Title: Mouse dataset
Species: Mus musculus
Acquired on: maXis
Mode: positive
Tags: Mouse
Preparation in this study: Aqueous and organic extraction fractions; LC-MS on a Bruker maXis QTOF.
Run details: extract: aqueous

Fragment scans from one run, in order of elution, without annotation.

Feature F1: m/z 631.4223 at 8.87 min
335.188 100
317.177 41
353.198 26
318.178 22
336.193 22
354.205 9
333.175 6
596.392 5
319.215 4
319.178 4
371.216 4
337.199 4
290.040 4
439.247 4
410.885 4
319.240 4
461.200 4
595.404 4

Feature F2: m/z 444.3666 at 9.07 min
444.367 100
145.045 25
144.100 18
171.117 14
283.743 12
133.065 11
367.284 11
198.983 11
399.122 11
184.078 11
202.984 10
275.936 10
289.118 10
368.279 10
292.067 10
419.662 10
104.047 10
160.015 10

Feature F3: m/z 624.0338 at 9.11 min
622.028 100
540.005 13
477.989 5
393.970 4
558.017 3
624.037 3
475.993 3
415.974 2

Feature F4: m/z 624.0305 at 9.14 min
622.029 100
540.005 12
477.988 5
475.990 4
558.015 4
624.033 3
393.969 3
413.979 2
541.004 2

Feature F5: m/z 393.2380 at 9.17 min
155.009 100
98.983 58
184.071 31
205.048 16
210.822 16
268.916 15
165.000 15
202.987 15
304.895 15
332.142 15
113.907 14
184.988 14
353.954 14
136.932 14
215.000 14
215.953 14
264.263 14
338.200 14

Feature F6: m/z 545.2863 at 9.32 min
341.303 100
477.226 46
461.265 39
146.980 38
184.073 28
487.276 27
342.308 24
478.231 20
459.218 17
155.008 11
534.246 11
364.970 8
136.930 8
495.238 8
207.997 8
210.967 7
535.240 7
192.960 7

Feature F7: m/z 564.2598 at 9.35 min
477.224 100
459.212 73
184.072 46
495.244 42
478.227 34
534.242 30
154.941 24
421.206 20
136.930 20
520.268 20
489.742 18
468.235 17
479.227 17
535.250 17
460.207 16
46.915 14
513.262 14
172.952 14

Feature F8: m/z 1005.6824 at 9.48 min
524.368 100
525.372 34
184.072 27
506.365 15
104.106 12
341.304 11
482.323 10
526.371 6
546.355 5
507.355 4
421.266 3
447.295 3
185.074 3
216.066 3
464.309 3
526.302 3
487.279 2
483.323 2

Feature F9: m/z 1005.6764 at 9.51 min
524.369 100
525.375 27
184.073 24
104.106 23
341.304 15
482.322 14
546.349 13
483.328 13
110.068 8
105.107 7
547.342 7
523.350 6
622.044 6
506.358 6
338.711 6
786.429 5
526.305 5
464.304 5

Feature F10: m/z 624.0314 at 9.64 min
622.029 100
540.005 14
558.015 5
477.986 4
624.034 3
475.993 3
393.971 3
541.006 3
455.984 3
413.976 2

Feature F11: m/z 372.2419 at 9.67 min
317.177 100
196.110 67
131.001 60
335.192 52
149.013 30
135.115 29
119.086 26
217.198 22
107.082 21
261.213 21
317.087 18
336.204 18
168.092 18
95.048 17
231.093 17
290.760 17
306.994 17
96.097 17

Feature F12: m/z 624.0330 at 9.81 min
622.029 100
540.006 17
558.016 6
477.988 6
455.988 4
475.993 4
331.954 3
393.969 3
413.976 3
624.032 3
415.974 3
541.010 3

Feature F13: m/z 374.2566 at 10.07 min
131.001 100
319.193 96
337.203 90
112.028 28
149.011 24
338.210 19
263.236 18
320.199 18
197.118 16
223.047 16
95.088 11
206.124 10
355.213 9
163.145 8
147.117 8
112.991 8
135.115 7
103.020 7

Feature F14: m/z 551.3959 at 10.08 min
374.256 100
337.204 83
197.117 75
319.193 67
131.001 58
374.758 58
243.141 57
112.028 23
263.236 23
149.011 20
206.123 18
223.048 16
375.258 15
123.116 13
338.208 13
320.199 12
184.073 12
369.335 11

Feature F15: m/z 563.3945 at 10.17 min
209.119 100
386.256 83
343.196 62
263.237 60
131.000 52
319.193 50
386.756 42
184.072 41
337.205 41
374.256 36
243.146 32
197.117 31
374.764 31
206.124 27
245.226 27
561.393 27
246.227 25
338.274 25

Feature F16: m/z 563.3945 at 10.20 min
209.117 100
386.257 79
131.000 59
343.191 54
337.205 49
319.192 46
386.759 38
263.233 38
197.118 37
374.756 30
338.208 30
374.259 25
149.011 22
387.259 20
147.118 18
184.072 18
393.225 17
105.071 17

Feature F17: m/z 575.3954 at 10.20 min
221.118 100
398.262 39
337.203 32
131.000 29
367.193 26
209.117 24
398.756 22
386.758 18
319.189 18
515.313 17
386.255 15
478.321 15
218.123 14
337.275 13
399.255 13
374.768 13
149.011 13
575.403 13

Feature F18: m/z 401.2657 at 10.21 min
401.262 100
145.100 23
119.093 23
133.101 21
185.135 17
293.222 16
337.204 16
319.192 16
117.959 16
129.072 16
399.302 16
188.105 16
199.145 15
188.144 15
195.116 15
311.233 15
171.118 15
215.173 15

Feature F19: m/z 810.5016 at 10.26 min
184.072 100
319.194 38
337.204 37
456.225 35
393.232 24
343.195 8
457.227 8
338.206 8
320.199 7
394.236 6
627.529 5
808.588 5
146.981 4
629.540 4
628.532 4
411.200 4
405.244 3
460.213 3

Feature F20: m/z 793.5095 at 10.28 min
393.230 100
319.192 67
337.205 59
439.236 37
184.074 28
394.231 24
320.198 20
605.539 16
355.219 12
606.549 12
338.203 10
655.573 9
393.734 8
185.081 8
604.531 8
341.302 8
186.079 8
506.362 7

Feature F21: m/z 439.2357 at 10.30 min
319.192 100
337.206 79
338.204 27
355.216 13
320.194 9
155.012 9
341.302 9
107.007 6
111.116 6
154.067 6
91.055 6
127.004 5
321.194 5
150.142 5
368.716 5
375.206 5
107.088 5
100.994 5

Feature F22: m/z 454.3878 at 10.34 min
337.203 100
454.387 43
319.195 30
338.204 30
341.298 22
295.193 17
320.206 16
219.094 16
223.964 16
331.213 16
240.086 15
242.089 15
184.071 15
238.267 14
190.996 13
361.184 13
313.205 13
144.098 13

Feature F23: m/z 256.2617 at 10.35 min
256.261 100
164.983 28
116.965 25
147.114 22
157.975 20
149.011 18
181.111 17
117.107 17
190.004 17
98.974 14
177.981 13
193.018 13
166.984 12
126.964 12
134.957 12
197.073 11
200.201 11
207.965 11

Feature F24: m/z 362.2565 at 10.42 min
317.177 100
335.188 37
313.204 29
318.181 29
131.002 24
319.192 22
337.202 21
112.029 15
95.087 11
149.011 11
343.193 11
245.088 11
279.122 10
268.306 10
341.169 10
295.192 10
156.002 9
171.005 8

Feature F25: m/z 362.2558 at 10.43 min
317.178 100
335.188 49
131.001 46
337.201 29
319.188 25
112.029 17
161.133 15
318.181 15
156.996 14
197.119 14
295.194 13
313.204 12
154.030 12
149.014 11
336.196 10
338.210 10
229.077 8
132.996 8

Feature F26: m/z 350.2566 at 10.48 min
313.203 100
295.192 73
131.002 73
331.212 57
223.049 46
112.028 42
109.100 35
314.204 35
231.141 31
149.012 30
332.220 29
296.197 25
98.973 19
123.118 17
100.990 15
264.278 13
335.208 12
94.019 11

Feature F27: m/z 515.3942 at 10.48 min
350.254 100
350.756 78
231.140 66
387.237 64
223.048 52
331.212 52
112.028 45
295.192 42
313.205 38
351.260 18
130.999 17
369.226 16
149.016 15
388.251 15
405.252 15
475.312 14
232.144 14
332.221 13

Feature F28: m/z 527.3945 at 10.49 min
341.302 100
342.307 25
362.255 25
331.212 18
313.201 17
173.020 16
362.762 16
319.192 15
155.010 15
112.027 14
231.142 13
197.117 11
223.051 10
131.001 10
149.010 10
387.237 9
421.267 9
260.051 9

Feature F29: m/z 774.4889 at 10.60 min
184.074 100
277.181 72
615.459 34
616.479 18
634.470 18
339.288 16
185.079 16
631.563 16
351.221 15
203.175 14
278.182 13
633.473 13
320.220 12
137.061 11
195.010 10
321.227 10
341.305 10
249.186 9

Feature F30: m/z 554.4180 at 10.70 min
244.148 100
376.273 94
376.773 59
339.220 45
112.027 42
321.210 39
223.049 32
131.002 30
149.010 15
197.119 15
339.293 14
357.230 14
184.073 13
377.777 12
319.194 11
375.258 11
395.243 11
198.122 11

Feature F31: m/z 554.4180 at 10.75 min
376.272 100
339.220 68
244.151 59
376.773 55
112.028 44
223.048 33
321.207 30
395.249 17
357.233 16
340.224 15
322.213 14
339.288 12
149.010 12
377.275 12
207.132 11
337.204 11
265.249 11
131.002 10

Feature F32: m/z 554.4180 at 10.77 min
376.272 100
339.219 66
376.774 65
244.150 54
321.211 36
112.027 26
223.048 26
131.003 20
357.232 19
207.132 19
375.265 18
377.274 15
395.246 14
340.223 14
322.214 12
413.258 12
149.012 11
206.125 9

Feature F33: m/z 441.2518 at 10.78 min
339.219 100
321.210 76
340.222 26
322.212 18
357.232 18
337.200 13
341.298 8
395.239 8
339.297 7
109.101 7
358.233 7
299.200 7
338.217 6
371.234 6
375.237 6
110.101 6
300.201 6
188.928 6

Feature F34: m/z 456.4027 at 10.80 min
456.405 100
367.194 35
339.221 28
321.210 21
368.195 18
357.234 15
337.205 12
338.206 12
331.215 11
397.337 10
146.969 10
330.715 9
117.018 9
257.081 9
270.862 9
124.085 9
174.059 9
314.699 9

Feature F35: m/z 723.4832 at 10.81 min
367.193 100
368.197 22
184.074 20
369.191 4
337.206 4
321.208 4
368.284 3
339.222 3
379.275 3
145.098 3
378.283 3
386.204 3
376.271 3
186.073 3
395.240 3
375.256 2
720.521 2
362.277 2

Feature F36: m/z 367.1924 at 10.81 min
367.193 100
227.063 12
329.234 10
97.966 10
131.085 10
205.052 9
170.023 8
231.066 8
209.045 8
165.018 7
323.249 7
169.015 7
104.999 6
107.022 6
191.041 6
229.194 6
237.074 6
189.051 6

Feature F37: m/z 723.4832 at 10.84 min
367.193 100
368.197 35
184.072 28
373.211 8
369.199 7
376.771 5
379.285 5
377.280 4
386.201 4
701.445 4
185.073 4
187.109 4
337.201 4
721.479 4
370.191 4
339.220 4
351.214 4
365.144 3

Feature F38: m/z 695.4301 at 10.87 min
367.193 100
379.282 43
339.287 38
368.196 22
340.290 15
380.285 13
343.193 9
369.200 8
337.170 7
385.206 7
506.356 7
351.219 6
376.263 5
411.235 5
370.211 4
554.449 4
361.202 4
293.224 4

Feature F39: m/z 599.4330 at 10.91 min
337.204 100
319.194 85
338.207 24
320.196 16
543.342 12
355.214 8
339.208 5
544.347 4
303.217 4
104.107 3
321.222 3
321.199 3
146.979 2

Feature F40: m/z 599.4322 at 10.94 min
337.204 100
319.193 74
338.207 25
543.340 19
320.196 15
355.215 9
104.106 5
339.211 4
321.198 4
356.217 4
146.983 3
397.367 3
322.232 2

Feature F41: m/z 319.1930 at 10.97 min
319.193 100
186.048 14
105.072 12
263.234 11
109.100 11
280.137 10
203.054 10
95.082 9
147.114 9
317.185 8
182.974 8
167.041 8
159.047 8
105.001 7
135.116 7
151.091 7
137.062 7
133.101 7

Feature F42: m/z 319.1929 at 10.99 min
319.192 100
133.030 21
161.133 21
317.178 19
193.156 18
257.110 15
123.118 13
149.071 13
110.976 12
112.092 12
107.086 12
227.129 12
189.167 11
195.066 11
245.228 11
91.049 11
215.114 11
109.111 11

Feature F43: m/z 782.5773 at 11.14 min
184.072 100
146.982 11
780.548 8
597.480 7
641.584 6
721.473 6
599.493 5
575.497 4
185.073 3
722.476 3
598.482 3
577.513 3
723.485 3
725.509 3
389.307 3
125.000 2
601.517 2
642.585 2

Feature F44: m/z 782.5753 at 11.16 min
184.073 100
146.981 16
597.479 10
780.548 6
721.471 6
723.486 6
185.076 6
598.485 5
575.503 4
641.584 4
576.502 3
722.487 3
598.552 3
124.999 3
577.522 2
726.508 2
599.503 2
600.498 2

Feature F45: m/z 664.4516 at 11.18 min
523.435 100
524.439 45
341.302 13
306.149 11
646.446 11
147.118 10
267.271 9
622.037 8
208.162 8
525.453 8
165.126 6
394.298 6
184.071 6
491.125 6
337.269 5
380.182 5
640.613 5
362.175 5

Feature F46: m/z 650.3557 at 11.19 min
650.358 100
467.794 44
369.208 38
468.293 30
365.102 21
187.081 21
184.072 20
578.310 20
321.043 20
204.084 19
186.074 19
468.782 19
367.193 16
272.063 16
488.807 16
386.752 16
126.056 16
265.254 15

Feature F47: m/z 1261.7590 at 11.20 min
366.139 100
204.086 47
186.077 30
367.141 22
205.088 10
572.520 7
138.055 6
144.064 5
187.078 4
368.146 4
126.055 4
168.066 4
573.518 4
554.509 4
222.096 2

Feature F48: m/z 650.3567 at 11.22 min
650.350 100
467.786 59
186.077 49
569.332 47
261.027 43
279.037 41
204.086 38
468.294 38
168.066 28
185.009 28
201.008 28
366.143 27
140.067 27
578.343 26
284.077 26
569.838 25
488.320 24
396.235 24

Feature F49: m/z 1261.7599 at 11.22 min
366.139 100
204.086 60
186.075 29
367.142 18
168.064 8
205.090 6
144.066 5
572.521 5
187.075 5
368.144 4
126.057 4
554.511 3
222.100 3
573.525 2
528.189 2

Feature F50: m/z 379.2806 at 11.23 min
313.202 100
331.213 85
295.192 79
264.269 22
314.207 20
332.217 17
184.074 16
379.282 14
189.131 11
105.065 9
196.959 9
182.990 9
317.192 9
341.217 9
299.198 8
297.236 8
169.813 8
139.073 8

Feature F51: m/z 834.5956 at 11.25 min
184.072 100
146.981 81
834.595 68
775.525 50
832.581 38
337.205 38
649.512 37
652.531 34
651.527 30
319.194 26
773.502 22
653.541 20
776.583 20
629.553 19
774.526 18
650.570 17
650.516 16
774.582 16

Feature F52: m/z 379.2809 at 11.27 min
295.194 100
313.204 95
331.215 74
379.276 27
314.204 24
296.200 19
184.075 16
173.138 16
332.216 15
297.229 13
313.137 11
333.238 10
330.194 9
212.913 9
277.202 8
287.945 8
293.160 8
95.081 8

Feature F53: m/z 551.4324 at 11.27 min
313.203 100
295.193 73
331.212 47
506.355 25
332.217 22
479.344 20
411.382 18
257.251 17
184.075 17
314.205 17
276.217 16
294.231 15
376.395 14
349.224 14
377.391 12
193.132 12
296.199 12
341.234 12

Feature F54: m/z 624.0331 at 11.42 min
622.029 100
540.006 14
477.987 7
558.015 4
455.984 3
475.994 3
393.970 3
541.014 3
413.977 2
624.035 2
415.972 2

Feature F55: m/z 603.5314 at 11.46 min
339.217 100
321.209 64
337.203 37
357.234 29
319.192 26
325.209 26
320.197 25
340.223 25
603.531 22
355.214 18
341.304 18
323.198 17
265.251 15
99.026 12
333.675 12
345.224 12
163.010 11
117.996 11

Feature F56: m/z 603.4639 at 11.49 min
339.219 100
321.209 69
357.229 27
340.222 18
322.211 15
337.201 7
319.193 7
358.236 6
320.195 5
341.228 4
137.132 3
338.207 3
601.447 3
323.199 3
325.208 2
375.253 2
523.280 2
491.353 2

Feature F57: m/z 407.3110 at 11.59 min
339.218 100
321.206 99
322.214 38
184.073 32
340.223 24
357.233 23
162.951 17
233.113 16
319.191 14
264.265 12
350.213 10
219.100 10
237.104 10
133.067 10
185.077 10
238.150 10
271.163 10
211.994 10

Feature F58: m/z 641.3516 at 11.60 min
641.354 100
261.032 46
560.327 45
264.266 41
186.073 40
459.794 35
138.056 34
321.212 33
204.089 31
377.751 27
339.224 26
279.046 23
390.270 22
458.782 19
396.252 17
245.062 17
242.028 16
459.430 16

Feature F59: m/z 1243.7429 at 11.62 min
366.139 100
204.087 49
186.075 24
367.140 16
536.502 6
138.054 6
144.064 6
168.062 5
368.143 5
518.492 5
126.055 5
184.072 4
537.503 4
205.090 3
264.268 3
860.596 3
519.504 2
96.043 2

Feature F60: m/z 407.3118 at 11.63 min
339.219 100
321.209 49
184.073 29
340.221 25
319.195 22
264.263 22
201.082 19
357.228 17
257.139 15
313.193 15
166.071 13
124.018 13
136.124 13
164.147 13
136.085 13
262.248 12
333.268 12
272.173 12

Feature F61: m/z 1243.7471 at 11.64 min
366.138 100
204.086 47
186.076 28
367.140 16
138.053 9
536.503 7
205.089 6
368.143 5
126.053 5
168.063 5
537.499 3
264.266 3
860.607 3
144.065 3
519.496 2
518.494 2

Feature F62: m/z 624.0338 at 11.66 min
622.029 100
540.004 14
477.988 5
558.014 5
475.994 3
624.031 3
393.972 3
455.991 3
541.007 2
415.974 2

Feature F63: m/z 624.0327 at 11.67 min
622.028 100
540.004 15
477.987 6
558.015 6
475.991 4
393.969 3
455.984 3
624.028 3
413.978 2
331.952 2
289.944 2

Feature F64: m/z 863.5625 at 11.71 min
603.533 100
184.073 33
604.538 28
605.551 23
341.303 11
802.539 9
146.981 8
109.100 8
606.536 7
860.616 7
126.058 6
207.993 6
803.461 6
861.619 6
267.267 5
677.469 5
678.552 5
263.234 5

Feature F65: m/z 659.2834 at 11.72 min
659.286 100
474.801 8
204.090 7
184.067 5
637.402 5
168.061 5
144.064 5
265.267 4
306.158 4
223.961 4
385.293 4
270.128 4
414.277 4
93.110 4
338.202 4
576.347 4
356.355 3
519.353 3

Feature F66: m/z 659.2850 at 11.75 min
659.283 100
264.271 7
138.055 6
204.090 5
657.361 5
522.278 4
338.253 4
391.164 4
626.067 3
216.067 3
265.971 3
154.045 3
306.011 3
298.090 3
188.964 3
479.324 3
645.821 3
185.004 3

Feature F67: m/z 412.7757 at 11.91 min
319.193 100
337.205 81
184.074 64
163.014 33
323.227 30
355.208 24
340.218 22
341.235 20
313.201 19
97.967 19
162.951 18
338.207 17
181.025 16
98.982 15
321.212 15
351.149 14
313.084 13
136.931 13

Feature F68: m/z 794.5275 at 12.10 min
184.072 100
611.463 50
735.457 41
612.463 30
794.528 28
613.472 20
737.467 19
146.982 19
736.453 11
651.522 8
736.535 8
185.074 7
655.553 6
370.756 6
605.545 5
780.539 5
379.265 5
502.329 4

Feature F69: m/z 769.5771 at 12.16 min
184.072 100
709.507 14
627.532 11
146.983 9
185.074 8
711.528 8
769.583 7
341.305 6
628.531 5
707.499 4
710.517 4
629.546 4
585.531 4
95.083 3
586.537 3
589.481 3
625.519 3
342.307 3

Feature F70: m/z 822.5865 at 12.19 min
184.073 100
822.593 39
146.982 34
637.476 29
763.514 25
639.514 17
185.078 13
761.472 13
820.548 11
764.579 10
762.475 9
617.550 9
764.520 8
759.438 8
638.479 8
765.474 8
618.544 7
636.461 7

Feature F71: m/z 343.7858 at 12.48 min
184.073 100
264.267 46
125.000 22
265.269 16
185.076 7
113.053 4
95.083 3
96.087 3
252.150 3
132.077 3
93.070 3
163.121 3
143.160 3
104.106 3
98.984 3
250.248 3
123.109 3
256.258 3

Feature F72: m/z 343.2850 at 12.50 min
184.072 100
264.268 65
265.269 19
124.999 19
98.986 9
256.263 8
185.074 6
250.245 5
186.078 5
166.062 3
208.208 3
266.981 3
257.270 2
107.085 2
210.897 2
75.898 2
183.988 2
96.075 2

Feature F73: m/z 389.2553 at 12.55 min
362.256 100
162.947 70
371.258 63
264.267 57
180.958 45
240.031 33
104.108 31
198.965 29
362.759 26
248.145 23
184.071 18
294.211 18
253.140 17
136.932 17
222.017 16
120.935 14
239.140 14
224.927 14

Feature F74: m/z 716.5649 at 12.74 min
264.267 100
184.073 59
518.490 34
252.267 28
265.271 18
282.277 18
536.499 14
519.492 12
538.518 9
698.553 8
520.504 7
272.255 7
537.504 7
506.488 6
253.271 6
185.074 6
300.287 5
556.527 5
